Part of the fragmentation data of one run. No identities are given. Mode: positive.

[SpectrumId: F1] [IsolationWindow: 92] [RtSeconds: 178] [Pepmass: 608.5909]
#Mass;Rel. Int.
318.7902;208
355.0614;517
441.7953;376
454.8390;215
476.6929;221
479.7285;264
498.6606;208
500.8425;663
501.8553;514
502.8394;261
506.6897;227
513.7368;229
517.8831;212
518.7084;212
520.7939;275
524.7488;214
548.8746;219
554.7250;330
559.9003;1000
560.8958;649
561.8882;221
561.9178;230
566.7576;222
575.1592;270
618.3046;213
640.2797;521
641.2891;344
650.8266;218
//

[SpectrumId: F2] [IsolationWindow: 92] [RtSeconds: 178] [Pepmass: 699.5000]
#Mass;Rel. Int.
546.2830;90
547.2875;41
618.3074;190
619.2995;51
657.3558;38
674.3811;106
697.8575;44
706.3600;1000
706.8555;679
707.3520;173
707.3751;110
707.8560;103
717.3408;152
717.8425;79
717.8716;48
718.3503;479
719.3521;135
720.3480;60
725.3361;113
725.8241;81
728.8454;46
733.3213;41
736.3207;40
736.8294;32
738.3362;33
740.3365;65
866.4417;31
//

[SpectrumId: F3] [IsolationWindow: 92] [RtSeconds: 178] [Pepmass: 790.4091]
#Mass;Rel. Int.
313.1263;835
345.1100;575
526.2336;1000
526.2554;573
542.2122;542
586.6846;521
612.0920;533
642.6259;524
676.6053;605
694.7279;545
714.2498;575
726.2756;650
729.2917;512
730.7743;885
737.2794;935
752.2892;567
752.9907;638
753.3232;591
755.2825;497
756.3317;544
757.2967;569
759.2694;878
760.2746;570
763.7775;690
772.2677;837
811.4298;515
894.3552;875
895.3568;490
//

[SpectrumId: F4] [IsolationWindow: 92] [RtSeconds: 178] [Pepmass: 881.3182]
#Mass;Rel. Int.
313.1233;603
345.1166;405
441.8017;499
526.2520;500
546.2947;532
599.1457;418
615.6552;424
691.7156;449
717.7401;508
718.0344;458
718.7684;509
737.3098;412
748.2271;415
761.7335;602
766.7139;420
768.7139;421
769.7158;1000
775.6038;528
775.6859;476
781.1733;424
786.4775;426
792.7067;481
793.2208;427
851.4528;775
851.4749;720
852.4707;609
853.4838;416
925.4742;923
//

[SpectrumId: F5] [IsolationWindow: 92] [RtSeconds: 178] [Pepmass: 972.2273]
#Mass;Rel. Int.
313.1284;653
441.7906;652
548.2112;595
636.7155;712
640.5663;1000
656.5494;579
660.6455;580
705.5296;975
734.6356;918
735.4705;612
744.4288;616
752.5951;774
755.6306;582
758.4591;583
762.2271;779
773.2647;628
773.6924;707
775.5540;708
781.6857;592
784.6539;632
812.6483;805
824.1760;729
837.6838;613
847.6882;904
851.1345;988
851.2103;659
876.1528;835
891.1713;674
//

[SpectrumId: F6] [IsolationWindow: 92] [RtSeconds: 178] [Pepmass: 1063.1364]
#Mass;Rel. Int.
313.1247;748
526.2291;667
636.5596;600
725.6473;569
730.5219;1000
754.5308;544
755.5688;654
781.6956;591
783.7014;555
803.5778;674
803.6454;524
815.2816;604
820.6890;605
821.0290;682
835.1168;535
840.1243;575
841.4657;460
847.1506;461
848.6453;578
849.1792;462
868.1689;779
872.1649;468
873.4093;625
888.0779;709
889.6387;473
898.5695;475
917.1179;960
941.8264;568
//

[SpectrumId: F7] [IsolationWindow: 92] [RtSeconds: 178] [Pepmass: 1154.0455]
#Mass;Rel. Int.
313.1272;515
740.3899;620
762.5256;629
809.3909;756
810.5338;577
810.6478;504
819.6935;652
832.6714;511
836.4242;512
856.6154;1000
862.3524;520
881.1024;526
885.6730;753
888.2453;528
894.5956;454
898.6490;455
900.3195;532
903.0986;951
914.3704;612
915.5959;536
918.6199;690
924.1104;539
936.9453;697
939.5887;543
943.0551;544
968.6174;551
974.5511;790
1049.4644;492
//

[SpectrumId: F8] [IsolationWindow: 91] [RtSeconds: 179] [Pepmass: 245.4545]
#Mass;Rel. Int.
141.9559;71
149.0193;34
182.9584;30
202.0138;37
207.0285;46
223.0613;136
236.8313;43
246.8584;58
249.0477;31
267.0601;88
268.1509;210
269.1543;32
279.1573;39
281.0493;55
281.1475;116
284.4893;51
286.1632;1000
287.1642;138
288.1753;108
//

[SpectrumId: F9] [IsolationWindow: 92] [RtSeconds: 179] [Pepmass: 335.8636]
#Mass;Rel. Int.
173.1254;42
281.0485;165
282.0475;47
297.0793;92
299.0681;32
309.6549;85
353.6831;1000
353.9332;538
354.1870;244
354.4368;65
359.6787;228
360.1790;64
362.1693;104
363.1687;54
418.1881;90
433.5429;105
433.8792;68
546.2834;69
//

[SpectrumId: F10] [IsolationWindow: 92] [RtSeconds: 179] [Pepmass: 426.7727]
#Mass;Rel. Int.
384.1801;43
402.1901;410
403.1906;94
404.1942;42
471.2395;1000
471.5742;656
471.9071;250
472.2408;100
546.2809;63
569.7977;49
570.3011;31
649.8140;117
650.3162;68
//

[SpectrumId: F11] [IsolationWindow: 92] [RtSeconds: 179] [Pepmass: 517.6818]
#Mass;Rel. Int.
371.7948;43
418.1879;39
439.7997;166
440.8065;45
441.7984;1000
442.7974;384
443.8000;184
444.8048;46
445.7888;165
446.7882;55
449.7913;39
459.8099;217
460.8085;102
461.8047;43
477.8140;37
479.2381;40
482.8271;65
483.8893;46
484.2317;31
484.5525;30
488.8703;32
489.2141;69
489.5467;58
500.8374;52
546.2833;40
563.2424;48
//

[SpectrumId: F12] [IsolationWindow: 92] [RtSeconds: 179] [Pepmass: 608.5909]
#Mass;Rel. Int.
318.7871;64
441.7922;144
442.7985;91
452.8517;61
454.8384;136
455.8454;106
467.8852;80
468.6393;72
480.7163;71
498.8477;81
500.8449;472
501.8432;258
502.8479;124
513.8821;154
514.8896;109
515.8925;94
526.7328;66
538.6268;63
557.8977;146
558.9000;125
559.8911;1000
560.9019;485
561.9012;152
567.3105;90
601.1981;62
618.3016;98
618.9644;63
640.2878;161
//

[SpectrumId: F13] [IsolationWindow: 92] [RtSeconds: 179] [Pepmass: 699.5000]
#Mass;Rel. Int.
528.6782;40
546.2794;72
584.7088;40
618.3071;329
619.3089;78
674.3809;149
697.8461;53
706.3514;1000
706.8566;497
706.8909;209
707.3554;155
707.3927;45
707.8560;128
717.3470;129
717.8497;119
718.3534;299
718.8521;48
719.3459;85
725.3273;97
725.8234;74
725.8521;44
726.3586;42
728.3347;58
733.3083;52
736.8165;41
738.3179;40
866.4203;64
1138.5883;54
//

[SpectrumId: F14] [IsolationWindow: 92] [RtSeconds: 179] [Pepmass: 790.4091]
#Mass;Rel. Int.
313.1264;755
441.7978;1000
499.7975;577
526.2344;706
541.8010;555
552.6674;630
558.1984;516
577.6519;764
580.6949;526
587.6328;505
616.6113;567
617.6003;493
679.0677;569
697.5502;577
705.6958;739
718.3685;532
718.8654;666
723.2773;507
726.2615;535
728.2908;670
728.7532;536
740.8362;541
752.2622;490
752.7988;681
762.2869;713
764.2958;521
772.3232;497
910.3331;719
//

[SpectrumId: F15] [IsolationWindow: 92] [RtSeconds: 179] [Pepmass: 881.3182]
#Mass;Rel. Int.
441.7944;581
526.2280;482
573.5800;635
584.0167;481
631.5737;500
632.0510;611
632.5118;500
642.4952;561
658.3974;511
658.5714;964
664.4919;513
668.7751;515
670.7578;573
682.7317;520
683.5294;520
688.5087;580
693.4703;524
699.5549;702
700.4498;468
705.4485;528
717.4805;533
717.7024;533
770.7684;798
778.5782;555
779.2484;463
827.2105;509
851.4549;1000
925.4745;639
//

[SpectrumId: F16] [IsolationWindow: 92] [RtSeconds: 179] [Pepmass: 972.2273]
#Mass;Rel. Int.
566.6154;676
580.1379;608
603.5721;620
618.6566;628
626.1351;592
629.6348;633
640.6013;639
649.5396;724
667.0203;652
706.4187;755
733.5969;684
740.4927;687
759.5009;1000
760.7718;783
776.5144;792
783.3545;618
783.3977;663
788.2006;620
792.6104;710
794.4207;711
797.5984;713
802.1667;715
811.5427;809
835.1544;729
838.5244;914
841.5303;732
851.6273;737
862.1576;926
//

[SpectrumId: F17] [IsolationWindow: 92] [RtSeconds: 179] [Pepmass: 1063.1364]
#Mass;Rel. Int.
441.7925;544
442.7937;490
625.6116;583
642.5611;492
650.4921;594
690.3340;612
706.5997;550
737.4552;562
761.5981;1000
788.6034;654
792.4428;583
794.4940;547
799.3863;732
800.1965;732
810.4509;737
811.1346;664
811.6218;590
825.4380;446
837.5051;674
850.4084;528
852.8329;832
855.3912;605
856.7744;455
886.6816;694
898.0928;465
913.4289;587
934.5040;554
936.2608;713
//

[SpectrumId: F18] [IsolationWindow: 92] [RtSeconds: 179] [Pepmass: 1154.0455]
#Mass;Rel. Int.
313.1281;559
694.4248;832
737.4398;1000
811.5227;899
819.4795;753
831.5352;809
836.4435;913
844.6478;917
848.2086;817
875.6802;830
879.6555;936
880.3909;833
888.3318;941
891.6252;733
894.3489;944
922.6132;639
932.0778;643
933.4825;804
942.4165;969
950.1121;541
961.6312;544
964.6429;980
969.4338;655
974.3088;547
975.5278;986
995.7585;553
1001.6235;555
1098.5155;581
//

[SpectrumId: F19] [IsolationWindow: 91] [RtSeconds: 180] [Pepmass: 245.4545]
#Mass;Rel. Int.
141.9559;132
149.0189;49
182.0782;54
182.9584;46
202.0153;68
207.0298;72
217.1043;40
223.0608;186
223.9856;41
236.8300;81
246.8592;100
249.0500;43
265.8322;247
266.1663;89
267.0588;139
268.1517;271
269.1546;42
273.6117;52
277.8571;51
279.1578;56
281.0467;69
281.1480;580
282.1325;206
286.1628;1000
287.1647;140
288.1737;123
301.1854;46
398.2473;47
//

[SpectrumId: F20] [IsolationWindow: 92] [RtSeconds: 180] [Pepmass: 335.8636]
#Mass;Rel. Int.
173.1261;56
236.8324;33
277.8599;35
281.0478;262
282.0492;64
283.0450;41
297.0798;177
298.0810;44
299.0679;61
308.0848;42
309.6549;108
353.6819;1000
353.9353;596
354.1852;225
354.4335;82
359.6777;160
360.1789;36
362.1693;173
362.6676;38
363.1659;49
418.1885;96
433.5476;59
433.8770;36
546.2830;68
//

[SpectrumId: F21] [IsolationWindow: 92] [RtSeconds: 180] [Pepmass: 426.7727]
#Mass;Rel. Int.
384.1805;95
390.2252;36
398.2444;249
398.7448;74
402.1906;794
403.1945;228
404.1984;73
408.2332;82
441.7952;93
449.7873;32
471.2401;1000
471.5733;703
471.9091;308
472.2379;70
546.2829;56
569.7974;35
649.8179;102
650.3245;81
//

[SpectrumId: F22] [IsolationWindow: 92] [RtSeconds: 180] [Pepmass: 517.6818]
#Mass;Rel. Int.
367.7991;47
371.7919;42
439.8023;137
440.8065;52
441.7977;1000
442.7975;412
443.7970;188
444.7989;34
445.7915;129
446.7921;41
449.7891;43
459.8071;215
460.8071;99
461.8057;36
477.8195;45
482.8233;57
483.8271;36
500.8450;45
501.8463;31
563.2410;69
//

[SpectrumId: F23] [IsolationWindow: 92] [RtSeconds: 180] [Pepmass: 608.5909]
#Mass;Rel. Int.
318.7891;97
355.0647;121
441.8001;322
442.7967;118
443.8090;78
445.7960;98
454.8429;396
455.8457;151
468.8888;85
485.7152;90
498.8531;104
500.8447;912
501.8465;264
502.8441;181
508.6970;78
513.8870;253
514.8893;161
519.8591;83
526.7371;98
554.7285;107
557.8989;194
559.8961;1000
560.8955;615
561.8970;218
580.2816;88
618.2938;102
618.9429;106
640.2880;161
//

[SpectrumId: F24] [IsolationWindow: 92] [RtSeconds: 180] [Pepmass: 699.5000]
#Mass;Rel. Int.
441.7995;142
470.7319;75
492.7273;74
513.7307;106
514.7301;76
546.2775;113
547.3005;93
552.6755;76
560.6902;89
581.6222;78
618.3080;315
619.3121;145
633.6889;76
639.6722;79
674.3784;133
706.3579;1000
706.8626;623
707.3618;180
707.8489;128
717.3452;164
717.8419;81
718.3364;147
718.3633;174
725.3264;171
725.8351;129
733.3369;76
736.3102;82
1024.5348;73
//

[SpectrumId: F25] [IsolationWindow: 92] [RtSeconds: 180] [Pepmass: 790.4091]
#Mass;Rel. Int.
441.7891;419
442.8024;449
443.8112;480
560.5878;472
593.6624;850
594.6490;434
604.0401;420
605.5949;421
612.6790;529
615.5986;459
617.5565;513
630.6578;715
639.6732;396
640.2887;432
643.5428;578
656.5886;438
668.5558;479
674.5827;407
691.5609;505
692.6019;450
708.5901;398
712.5132;494
714.5760;457
723.5942;460
745.4153;467
795.4700;1000
796.4828;562
817.4495;468
//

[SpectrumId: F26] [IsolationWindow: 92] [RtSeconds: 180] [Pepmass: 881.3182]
#Mass;Rel. Int.
441.7925;421
546.2956;361
564.6612;385
608.4974;343
613.7711;344
618.6447;345
640.7934;351
648.5597;354
672.5835;1000
682.5078;363
682.5964;363
703.6373;409
709.5106;390
722.6053;477
729.5804;625
730.5562;375
738.5541;985
739.5986;671
740.5805;504
751.4377;338
757.7240;382
758.5612;382
763.4541;448
813.6850;396
839.4446;491
841.4208;358
922.0230;609
925.4890;774
//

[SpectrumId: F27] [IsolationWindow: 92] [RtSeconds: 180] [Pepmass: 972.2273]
#Mass;Rel. Int.
442.8026;812
460.8290;621
664.4914;497
665.6776;436
666.6798;498
667.4070;436
678.4894;440
680.5322;503
698.5912;446
712.5260;772
716.9731;452
722.5154;648
733.4053;588
734.5315;458
735.4415;458
741.5309;788
759.4937;864
764.4946;1000
772.8210;938
776.5305;470
814.3782;482
816.4355;689
818.5978;552
822.5544;484
839.4734;419
842.9308;630
854.2733;423
871.3700;997
//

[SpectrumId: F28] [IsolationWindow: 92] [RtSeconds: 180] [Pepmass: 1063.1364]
#Mass;Rel. Int.
441.7957;423
636.6337;457
673.6000;470
703.5908;427
705.6168;668
716.6197;485
727.3649;434
760.4725;666
773.4080;644
785.6683;451
787.4493;508
810.7572;745
826.4386;463
832.4311;610
834.3970;436
841.3740;409
850.3352;469
854.4395;1000
860.5271;531
863.4245;532
868.4954;445
872.4772;594
896.6608;452
907.4926;545
907.6915;606
908.3707;364
913.3385;973
933.4423;492
//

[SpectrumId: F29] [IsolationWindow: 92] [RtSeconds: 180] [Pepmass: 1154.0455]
#Mass;Rel. Int.
725.4704;504
732.4282;542
774.4343;558
787.5802;450
808.4735;570
820.4049;574
821.5638;536
824.4882;998
826.5415;691
832.3204;617
839.4564;774
851.3881;585
864.4668;943
870.3277;631
874.4052;474
891.4329;559
896.3686;480
897.4296;641
911.5822;484
931.4332;815
937.4047;614
969.5787;416
972.5217;1000
975.3771;417
982.5659;502
1011.3651;765
1040.5051;431
1059.5842;652
//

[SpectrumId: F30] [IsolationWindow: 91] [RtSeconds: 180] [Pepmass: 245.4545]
#Mass;Rel. Int.
141.9554;55
149.0210;32
182.0777;40
199.6240;31
202.0113;30
204.1311;58
207.0294;39
223.0612;134
225.6421;44
236.8297;37
246.8587;49
260.1556;73
265.8315;1000
266.1673;351
266.4992;73
267.0587;80
268.1526;113
281.0481;39
281.1470;517
282.1360;164
286.1622;312
287.1644;53
288.1703;52
301.1825;103
398.2472;165
//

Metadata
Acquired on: TripleTOF 6600
